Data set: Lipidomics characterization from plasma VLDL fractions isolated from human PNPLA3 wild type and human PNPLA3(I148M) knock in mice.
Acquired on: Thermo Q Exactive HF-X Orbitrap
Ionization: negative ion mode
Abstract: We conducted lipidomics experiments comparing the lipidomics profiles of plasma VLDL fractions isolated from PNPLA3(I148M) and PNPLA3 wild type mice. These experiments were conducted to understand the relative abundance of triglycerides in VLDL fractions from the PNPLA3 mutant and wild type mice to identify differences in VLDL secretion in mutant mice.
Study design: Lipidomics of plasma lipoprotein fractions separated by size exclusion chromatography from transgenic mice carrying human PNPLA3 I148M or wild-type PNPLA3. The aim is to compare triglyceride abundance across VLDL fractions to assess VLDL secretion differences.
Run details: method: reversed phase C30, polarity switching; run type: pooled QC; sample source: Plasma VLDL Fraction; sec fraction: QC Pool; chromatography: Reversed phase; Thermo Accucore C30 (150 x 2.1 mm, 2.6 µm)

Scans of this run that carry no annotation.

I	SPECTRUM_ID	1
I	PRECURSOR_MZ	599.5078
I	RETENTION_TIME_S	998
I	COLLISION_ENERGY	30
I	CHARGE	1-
m/e        Relative
91.0210    100
546.2161   56
191.7835   50
68.0059    49
275.0371   48
126.8290   46
60.9178    45

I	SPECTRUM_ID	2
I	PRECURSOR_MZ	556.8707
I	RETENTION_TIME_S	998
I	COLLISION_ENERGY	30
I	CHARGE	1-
m/e        Relative
93.0167    100
536.4960   38
428.0383   28
198.0164   25

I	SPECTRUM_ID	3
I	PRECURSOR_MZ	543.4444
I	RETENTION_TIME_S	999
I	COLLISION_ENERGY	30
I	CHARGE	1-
m/e        Relative
477.8239   100
361.8376   96
210.9168   90
52.0082    79
116.8460   76
532.2465   76

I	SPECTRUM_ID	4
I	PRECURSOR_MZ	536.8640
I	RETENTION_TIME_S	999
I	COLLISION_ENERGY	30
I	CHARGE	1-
m/e        Relative
59.0127    100
507.5128   42
91.0209    18
64.9665    18
164.7957   17
176.0716   16
72.9952    16
257.2741   15

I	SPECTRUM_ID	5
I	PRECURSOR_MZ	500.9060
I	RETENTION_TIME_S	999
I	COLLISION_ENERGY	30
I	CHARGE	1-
m/e        Relative
93.0167    100
349.9497   49
481.1002   43
396.4741   36
83.0564    35

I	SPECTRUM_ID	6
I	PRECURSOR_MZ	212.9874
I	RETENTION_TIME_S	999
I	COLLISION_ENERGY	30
m/e        Relative
128.0091   100
118.9232   28
168.9887   27
169.1225   4
112.9847   4
152.9857   4
157.9764   4
96.9553    3
166.9932   3
154.1879   3

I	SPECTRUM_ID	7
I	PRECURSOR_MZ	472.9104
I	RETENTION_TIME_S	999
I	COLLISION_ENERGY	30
m/e        Relative
210.8846   100
210.8592   61
313.6775   55
266.9184   52
423.3183   49
149.1563   44
205.1587   42
66.0868    41

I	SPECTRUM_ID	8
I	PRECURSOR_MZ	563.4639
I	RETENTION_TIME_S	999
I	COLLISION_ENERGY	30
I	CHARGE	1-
m/e        Relative
210.9917   100
495.4793   31
381.9929   11
488.5404   10
324.2970   10
271.9810   9
77.0247    9
61.0785    9

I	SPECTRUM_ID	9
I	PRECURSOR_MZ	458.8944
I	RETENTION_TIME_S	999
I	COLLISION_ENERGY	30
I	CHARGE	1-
m/e        Relative
215.8084   100
381.3473   77
54.9790    75
221.1012   74
268.1428   73
344.8768   70
79.9171    65

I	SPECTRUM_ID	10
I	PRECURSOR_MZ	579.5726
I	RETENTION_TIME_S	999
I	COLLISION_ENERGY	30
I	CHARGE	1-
m/e        Relative
579.5739   100
59.0127    94
549.5621   30
91.1286    20
237.2510   20
62.0119    20
50.0466    19
163.9896   19
165.9174   19
153.1360   18
141.9110   18

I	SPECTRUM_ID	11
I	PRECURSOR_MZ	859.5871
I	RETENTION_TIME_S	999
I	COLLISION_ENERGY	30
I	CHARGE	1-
m/e        Relative
115.9197   100
100.9325   76
158.9748   69
210.8349   55
210.8477   54
488.9248   13
484.4177   11
603.9788   11
178.1763   10
850.0930   9
168.9268   9
211.0992   8
112.9844   8

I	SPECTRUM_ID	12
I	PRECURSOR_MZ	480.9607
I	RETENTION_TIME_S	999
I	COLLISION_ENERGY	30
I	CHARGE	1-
m/e        Relative
59.0127    100
451.4532   39
210.8335   17
409.3096   12
344.8764   8
191.0290   6
438.9506   6
106.8664   6
435.4561   6
377.7045   6
210.8524   5
55.0800    5
467.0854   5
182.8771   5
83.9334    5
84.0258    5

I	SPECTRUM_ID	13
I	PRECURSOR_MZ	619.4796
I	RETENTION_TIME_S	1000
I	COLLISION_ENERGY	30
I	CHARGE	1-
m/e        Relative
150.9881   100
551.5406   62
352.7766   36
238.7832   32
573.4725   31
609.6694   30
393.0927   27
135.0997   24

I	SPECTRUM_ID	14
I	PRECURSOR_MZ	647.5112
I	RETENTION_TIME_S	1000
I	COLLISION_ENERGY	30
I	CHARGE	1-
m/e        Relative
150.9881   100
61.9873    58
272.1617   45
345.6853   43
192.9955   38
227.2393   36
115.0098   32

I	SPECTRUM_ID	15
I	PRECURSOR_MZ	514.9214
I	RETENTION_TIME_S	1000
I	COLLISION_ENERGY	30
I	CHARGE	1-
m/e        Relative
332.7190   100
152.8815   99
253.9776   93
311.1700   89
111.0408   86
231.0089   85
457.1872   82
62.9319    81
174.9555   81
223.2165   75
204.9929   75
83.8692    73
75.9925    72
84.9757    71
162.1886   70

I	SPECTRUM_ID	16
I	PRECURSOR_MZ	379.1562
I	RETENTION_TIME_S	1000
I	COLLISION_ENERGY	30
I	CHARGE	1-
m/e        Relative
311.1690   100
174.9552   58
214.5875   26
302.5946   17
214.5762   15
211.6817   12
216.6867   10
211.6593   10
256.4300   8
133.5957   8
66.5554    7
133.5493   7
135.2956   7
133.4470   7
363.5392   7
266.3809   7
210.2246   7
157.2432   6

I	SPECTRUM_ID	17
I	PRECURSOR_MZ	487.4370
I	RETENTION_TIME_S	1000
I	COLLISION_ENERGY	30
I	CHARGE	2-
m/e        Relative
210.4501   100
302.6028   25
577.3245   8
724.2245   7
92.4352    7
409.6418   7
294.3515   7
267.8033   7
110.7542   7
71.2986    7
638.7671   7
134.0876   7
112.3267   7
340.9697   6
426.6284   6
173.8111   6
392.2947   6
100.9993   6
127.5050   6
111.4724   6
79.3921    6
85.7010    6
73.7961    6
99.7380    6

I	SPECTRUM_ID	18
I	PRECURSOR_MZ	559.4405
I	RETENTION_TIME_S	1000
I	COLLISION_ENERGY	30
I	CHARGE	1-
m/e        Relative
211.1726   100
211.1604   23
476.1439   15
114.9102   13
292.8918   12
280.1623   12
413.7989   12
140.1718   12
308.9437   12
164.8206   11
406.4482   10
103.9921   10

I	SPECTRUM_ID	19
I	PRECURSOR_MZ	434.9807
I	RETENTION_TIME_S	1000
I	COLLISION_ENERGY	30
m/e        Relative
211.1514   100
211.1748   72
168.9631   72
59.0434    69
340.1263   66
115.8396   65
110.0835   63
126.8928   59
271.0959   58
64.9509    58

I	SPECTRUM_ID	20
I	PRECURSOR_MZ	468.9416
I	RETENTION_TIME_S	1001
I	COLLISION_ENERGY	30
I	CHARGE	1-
m/e        Relative
59.0127    100
91.0212    58
326.4034   48
112.9846   46
258.7239   43
370.6862   43
438.4360   41
339.1999   41

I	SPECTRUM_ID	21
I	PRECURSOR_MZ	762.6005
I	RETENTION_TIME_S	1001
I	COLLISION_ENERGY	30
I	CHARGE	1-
m/e        Relative
61.9872    100
210.8129   50
297.8863   5
447.8649   4
150.0112   4
246.7680   4
62.9424    4
63.0556    4
469.2002   4
95.1338    4
74.0149    4

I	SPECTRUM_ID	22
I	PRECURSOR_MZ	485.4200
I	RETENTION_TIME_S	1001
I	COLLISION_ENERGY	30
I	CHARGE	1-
m/e        Relative
485.4195   100
93.0166    33
465.4139   18
61.9872    13
97.1277    9
478.9898   9
385.0477   8
443.3162   8
282.8872   8
397.1786   8
218.1382   8
58.9576    7
107.1031   7

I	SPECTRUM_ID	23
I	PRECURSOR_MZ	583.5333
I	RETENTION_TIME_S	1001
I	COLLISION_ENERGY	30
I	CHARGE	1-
m/e        Relative
583.5293   100
93.0166    37
563.5198   15
91.0209    13
205.9041   8
571.3907   8
116.0030   8
237.1999   7
412.7937   7
223.7436   7
142.1572   7

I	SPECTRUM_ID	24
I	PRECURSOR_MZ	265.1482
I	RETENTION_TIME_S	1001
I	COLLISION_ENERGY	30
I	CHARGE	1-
m/e        Relative
265.1479   100
96.9590    14
112.9844   9
129.0125   7
117.9233   4
66.9073    3
95.1283    3
137.0312   3
117.9031   3
50.9140    3

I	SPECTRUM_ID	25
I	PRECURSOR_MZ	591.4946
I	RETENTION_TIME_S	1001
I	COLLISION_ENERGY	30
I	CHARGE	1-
m/e        Relative
523.5086   100
59.0128    91
427.4389   85
324.2747   82
357.8173   78
148.9502   74
323.6764   74
295.0977   73
474.2328   70

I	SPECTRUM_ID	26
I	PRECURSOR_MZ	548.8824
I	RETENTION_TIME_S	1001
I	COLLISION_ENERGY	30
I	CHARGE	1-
m/e        Relative
465.5441   100
57.0318    95
479.6769   90
484.3939   87
215.2005   85
194.1886   82
114.1355   81
185.1434   80
91.1223    79
115.9934   77
65.0756    72

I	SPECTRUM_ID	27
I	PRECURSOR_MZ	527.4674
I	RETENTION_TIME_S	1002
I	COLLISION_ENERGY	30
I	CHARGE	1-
m/e        Relative
527.4662   100
93.0166    55
211.2536   15
211.2407   15
507.4601   12
91.0210    4
511.4480   4
431.1371   3
139.1539   3
396.0551   3
186.0636   3
172.1392   2
163.0035   2

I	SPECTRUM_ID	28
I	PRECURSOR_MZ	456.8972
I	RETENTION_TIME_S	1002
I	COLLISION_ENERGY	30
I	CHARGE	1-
m/e        Relative
210.2599   100
93.0166    57
385.0422   18
418.3043   16
419.6997   16
179.0102   16
55.9852    15
287.1024   15
357.0458   15
398.3067   15
137.1571   14
74.9271    12

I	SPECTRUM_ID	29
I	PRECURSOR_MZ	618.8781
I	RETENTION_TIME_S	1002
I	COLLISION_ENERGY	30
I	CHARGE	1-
m/e        Relative
115.9195   100
61.9873    85
158.9748   62
128.0095   50
444.0131   48
112.0596   45
150.9877   45
182.9919   45
527.3759   43
365.3461   41
295.9314   41
277.0316   40
50.8950    35

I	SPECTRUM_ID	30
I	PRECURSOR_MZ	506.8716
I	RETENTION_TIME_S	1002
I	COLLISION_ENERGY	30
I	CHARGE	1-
m/e        Relative
374.6687   100
439.4168   97
282.1130   93
58.9217    92
425.1158   90
50.9194    78

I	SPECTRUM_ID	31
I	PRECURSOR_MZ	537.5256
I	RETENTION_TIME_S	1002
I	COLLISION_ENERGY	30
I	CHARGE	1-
m/e        Relative
59.0127    100
537.5245   58
507.5139   38
493.4968   5
333.8694   5
205.9578   4
91.0207    4

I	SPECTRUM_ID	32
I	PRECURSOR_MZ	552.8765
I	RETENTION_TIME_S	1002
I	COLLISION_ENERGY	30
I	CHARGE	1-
m/e        Relative
212.2558   100
59.0128    72
537.4715   43
91.0209    38
212.2684   32
522.5348   22
246.7294   17
437.2940   17
547.8550   16
81.9204    16
278.9604   15
76.8855    15
388.4404   15
117.1529   15
209.2573   15
51.0394    14
97.0398    13

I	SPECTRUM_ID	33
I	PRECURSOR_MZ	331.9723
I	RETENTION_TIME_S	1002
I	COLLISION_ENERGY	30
m/e        Relative
128.0092   100
217.9789   25
195.9841   17
163.9574   8
133.0054   8
281.0879   7

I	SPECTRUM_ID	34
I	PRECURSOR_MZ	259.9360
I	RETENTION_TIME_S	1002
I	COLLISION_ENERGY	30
m/e        Relative
259.9361   100
169.8088   5
112.8573   5
200.0903   5

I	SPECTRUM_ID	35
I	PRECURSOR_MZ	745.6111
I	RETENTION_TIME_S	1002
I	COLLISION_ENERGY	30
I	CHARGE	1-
m/e        Relative
61.9871    100
699.6113   90
586.6908   84
455.2835   81
167.9754   80
159.1963   78
373.3797   76
348.1499   76

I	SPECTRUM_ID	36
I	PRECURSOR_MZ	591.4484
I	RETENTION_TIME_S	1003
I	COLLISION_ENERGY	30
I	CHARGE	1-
m/e        Relative
210.9356   100
210.9235   21
523.5102   17
582.8318   10
460.0431   9
102.8678   9
187.8864   9
57.9219    9
104.9468   9
162.8684   9
222.7858   9
76.0488    8

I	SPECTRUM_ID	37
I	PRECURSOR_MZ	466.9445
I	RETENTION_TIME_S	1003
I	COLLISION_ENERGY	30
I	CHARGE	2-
m/e        Relative
210.5214   100
423.4207   70
437.4361   55
302.6006   34
210.5341   20
87.0440    11
925.8009   10
336.2972   10
551.6216   10
476.9695   10
447.3349   10
138.9199   9
482.2038   9
145.0490   9
725.8604   9
564.6005   9
148.2467   9
621.2505   8
419.7007   8
549.8629   8
89.1943    8
197.4096   8
130.5373   8
107.2234   8
242.1737   8
82.9322    8
83.6535    8
96.0767    7

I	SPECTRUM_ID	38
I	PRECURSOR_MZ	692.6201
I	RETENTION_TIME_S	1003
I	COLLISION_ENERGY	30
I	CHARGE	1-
m/e        Relative
61.9873    100
500.1458   48
95.0074    44
182.0915   43
294.8852   43
152.0770   41
207.2406   40

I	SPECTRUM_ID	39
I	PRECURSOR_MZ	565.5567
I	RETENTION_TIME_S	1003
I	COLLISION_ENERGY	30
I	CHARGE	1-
m/e        Relative
59.0127    100
565.5566   65
535.5464   48
91.0209    18
521.5197   11
359.0228   8
266.2101   8
334.8286   8
330.1589   8
152.1922   7
136.9034   7

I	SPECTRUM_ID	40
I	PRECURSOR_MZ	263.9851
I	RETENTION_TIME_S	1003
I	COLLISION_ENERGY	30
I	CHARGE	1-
m/e        Relative
128.0092   100
210.7662   24
195.9971   5
210.7783   4

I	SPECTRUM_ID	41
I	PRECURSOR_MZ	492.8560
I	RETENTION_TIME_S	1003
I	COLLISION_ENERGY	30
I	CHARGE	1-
m/e        Relative
381.2592   100
334.7533   60
346.2834   59
279.9098   58
51.8970    56
89.9986    50

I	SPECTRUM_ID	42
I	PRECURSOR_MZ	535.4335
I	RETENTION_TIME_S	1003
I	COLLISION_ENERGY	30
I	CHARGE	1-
m/e        Relative
467.4468   100
177.1209   44
169.8415   44
473.9596   44
316.2362   43
321.9392   42
194.2495   41
52.0347    41
105.0990   36
114.9482   36

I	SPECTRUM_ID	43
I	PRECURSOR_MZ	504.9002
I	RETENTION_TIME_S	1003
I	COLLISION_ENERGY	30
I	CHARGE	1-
m/e        Relative
213.1101   100
269.9275   17
249.1659   16
448.4056   16
156.9900   16
451.4268   15
259.0265   15

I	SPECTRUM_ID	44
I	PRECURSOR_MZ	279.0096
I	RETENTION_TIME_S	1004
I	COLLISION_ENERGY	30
m/e        Relative
128.0092   100
232.9251   5

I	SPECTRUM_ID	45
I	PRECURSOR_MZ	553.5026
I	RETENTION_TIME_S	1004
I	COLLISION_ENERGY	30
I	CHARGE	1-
m/e        Relative
537.4708   100
91.0210    93
553.5076   22
342.8423   14
486.1320   14
59.0129    13
75.0075    13
61.9780    12
370.0087   11
383.2572   11
65.0498    11

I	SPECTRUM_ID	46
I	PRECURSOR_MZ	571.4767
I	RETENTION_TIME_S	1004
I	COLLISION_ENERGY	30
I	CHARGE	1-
m/e        Relative
119.1537   100
279.9712   99
232.7468   97
275.2631   97
135.1741   96
112.0982   92

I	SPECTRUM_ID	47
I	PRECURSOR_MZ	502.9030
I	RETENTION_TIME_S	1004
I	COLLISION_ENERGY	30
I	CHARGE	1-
m/e        Relative
165.0397   100
188.1342   96
218.7755   95
279.7045   94
408.4406   94
66.0404    90
339.7910   88
106.8880   85
84.9349    85

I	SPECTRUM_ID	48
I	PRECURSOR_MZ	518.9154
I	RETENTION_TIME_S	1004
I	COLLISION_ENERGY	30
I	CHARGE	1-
m/e        Relative
152.1926   100
296.9152   80
201.2142   77
86.9492    77
73.8779    74

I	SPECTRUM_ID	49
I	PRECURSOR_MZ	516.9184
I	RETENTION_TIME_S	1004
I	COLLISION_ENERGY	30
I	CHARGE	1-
m/e        Relative
68.9965    100
209.0342   83
103.0108   75
273.7659   75
472.6766   75
473.0739   73
202.1227   70
175.0227   70
298.1940   69
70.0512    69

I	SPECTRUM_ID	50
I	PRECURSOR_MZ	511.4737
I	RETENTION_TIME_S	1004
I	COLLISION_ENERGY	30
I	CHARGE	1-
m/e        Relative
511.4717   100
210.2652   53
75.0076    16
91.0210    16
495.4234   16
59.0129    15
481.4923   14
319.0465   9
69.8878    9
377.8299   9
113.9566   8
131.0813   8
440.9648   8
72.9921    8
68.9751    8
194.8235   8
120.1504   7

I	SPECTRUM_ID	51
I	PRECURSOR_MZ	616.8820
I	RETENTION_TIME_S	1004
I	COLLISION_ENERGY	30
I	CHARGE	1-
m/e        Relative
210.2542   100
210.2295   44
444.1928   38
497.7266   38
423.2639   37
600.8831   37
224.9905   34
161.1099   33
247.1752   33
61.0732    32
